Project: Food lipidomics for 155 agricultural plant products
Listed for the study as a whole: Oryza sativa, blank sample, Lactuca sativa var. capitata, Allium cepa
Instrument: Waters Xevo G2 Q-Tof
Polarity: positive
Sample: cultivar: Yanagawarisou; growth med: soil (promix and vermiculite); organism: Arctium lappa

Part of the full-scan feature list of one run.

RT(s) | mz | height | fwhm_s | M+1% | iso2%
396 | 409.380 | 5.2e2 | 5 | - | -
396 | 1032.839 | 3.5e2 | 9 | - | -
397 | 593.563 | 1.1e3 | 15 | - | -
397 | 623.579 | 5.7e2 | 10 | - | -
397 | 1076.857 | 3.7e2 | 7 | - | -
397 | 713.493 | 3.1e2 | 10 | - | -
398 | 1077.820 | 6.7e2 | 6 | - | -
398 | 695.461 | 6.7e2 | 7 | - | -
398 | 1034.784 | 5.1e2 | 6 | - | -
398 | 873.708 | 4.6e2 | 12 | - | -
398 | 1447.936 | 3.3e2 | 6 | - | -
398 | 706.639 | 3.1e2 | 10 | - | -
398 | 885.704 | 2.9e2 | 12 | - | -
399 | 780.565 | 8.5e2 | 6 | - | -
399 | 544.544 | 4.5e2 | 9 | - | -
399 | 865.696 | 4.4e2 | 5 | - | -
399 | 568.423 | 3.8e2 | 8 | - | -
399 | 392.289 | 3.5e2 | 15 | - | -
399 | 697.482 | 2.9e2 | 13 | - | -
400 | 557.496 | 8.5e2 | 15 | - | -
400 | 1058.817 | 7.5e2 | 2 | - | -
400 | 688.500 | 4.6e2 | 13 | - | -
400 | 785.572 | 4.4e2 | 4 | - | -
400 | 508.482 | 4.3e2 | 5 | - | -
401 | 620.582 | 3.8e2 | 3 | - | -
402 | 1026.823 | 1.3e3 | 5 | - | -
402 | 782.563 | 1.0e3 | 25 | - | -
402 | 698.651 | 9.6e2 | 6 | - | -
402 | 929.606 | 6.6e2 | 4 | 47 | -
402 | 1027.810 | 6.5e2 | 3 | 52 | -
402 | 872.733 | 5.5e2 | 9 | - | -
402 | 756.545 | 5.1e2 | 13 | - | -
402 | 595.591 | 4.7e2 | 11 | - | -
402 | 188.955 | 3.5e2 | 6 | - | -
402 | 391.283 | 1.4e3 | 31 | - | -
402 | 594.578 | 1.4e3 | 14 | - | -
402 | 681.623 | 1.0e3 | 5 | - | -
402 | 573.462 | 7.1e2 | 4 | - | -
402 | 888.751 | 5.4e2 | 4 | - | -
402 | 950.763 | 3.8e2 | 3 | - | -
402 | 118.087 | 3.5e2 | 11 | - | -
402 | 740.704 | 3.3e2 | 6 | - | -
402 | 167.036 | 3.0e2 | 40 | - | -
403 | 581.568 | 4.6e2 | 4 | - | -
403 | 579.549 | 3.2e2 | 6 | - | -
403 | 760.592 | 5.7e2 | 3 | - | -
403 | 851.624 | 4.6e2 | 5 | - | -
403 | 716.516 | 4.1e2 | 7 | - | -
403 | 580.547 | 3.6e2 | 6 | - | -
404 | 870.707 | 1.0e3 | 6 | - | -
404 | 580.567 | 7.0e2 | 18 | - | -
404 | 575.504 | 5.0e2 | 13 | - | -
404 | 566.550 | 4.0e2 | 2 | - | -
404 | 1052.866 | 3.6e2 | 3 | - | -
405 | 784.592 | 6.9e2 | 5 | - | -
405 | 169.135 | 6.5e2 | 12 | - | -
405 | 1466.017 | 4.6e2 | 3 | - | -
405 | 720.654 | 4.1e2 | 9 | - | -
405 | 851.595 | 3.8e2 | 4 | - | -
405 | 850.587 | 3.8e2 | 4 | - | -
405 | 780.542 | 7.6e2 | 19 | - | -
405 | 759.576 | 7.2e2 | 3 | - | -
405 | 1038.887 | 4.0e2 | 6 | - | -
405 | 909.508 | 3.9e2 | 3 | - | -
405 | 549.502 | 3.3e2 | 4 | - | -
405 | 1446.974 | 3.1e2 | 7 | - | -
406 | 149.024 | 8.8e2 | 12 | - | -
406 | 721.655 | 5.6e2 | 3 | - | -
406 | 895.551 | 4.0e2 | 4 | - | -
406 | 139.123 | 3.0e2 | 6 | - | -
406 | 1468.906 | 2.9e2 | 10 | - | -
406 | 760.583 | 7.7e2 | 8 | - | -
406 | 908.530 | 5.7e2 | 6 | 57 | 38
406 | 623.585 | 4.0e2 | 3 | - | -
406 | 563.527 | 3.0e2 | 6 | - | -
407 | 190.957 | 5.8e2 | 2 | - | -
407 | 691.508 | 5.0e2 | 11 | - | -
407 | 593.465 | 4.2e2 | 6 | - | -
407 | 766.644 | 4.1e2 | 12 | - | -
407 | 708.669 | 3.9e2 | 5 | - | -
407 | 578.553 | 8.0e2 | 11 | 59 | -
407 | 749.600 | 6.5e2 | 8 | - | -
407 | 670.636 | 4.6e2 | 3 | - | -
407 | 594.466 | 4.1e2 | 6 | - | -
407 | 788.636 | 4.1e2 | 8 | - | -
407 | 111.091 | 3.2e2 | 11 | - | -
407 | 870.618 | 2.8e2 | 6 | - | -
408 | 688.488 | 5.3e2 | 7 | - | -
408 | 1058.788 | 4.6e2 | 4 | - | -
408 | 682.623 | 4.2e2 | 6 | - | -
408 | 599.494 | 4.0e2 | 7 | - | -
408 | 695.474 | 3.8e2 | 6 | - | -
408 | 510.517 | 2.9e2 | 4 | - | -
408 | 719.462 | 2.9e2 | 3 | - | -
408 | 855.526 | 7.3e2 | 3 | - | -
408 | 857.524 | 6.1e2 | 4 | - | -
408 | 665.627 | 4.5e2 | 4 | - | -
408 | 451.484 | 2.9e2 | 4 | - | -
409 | 1465.986 | 1.1e3 | 5 | - | -
409 | 580.557 | 5.7e2 | 4 | - | -
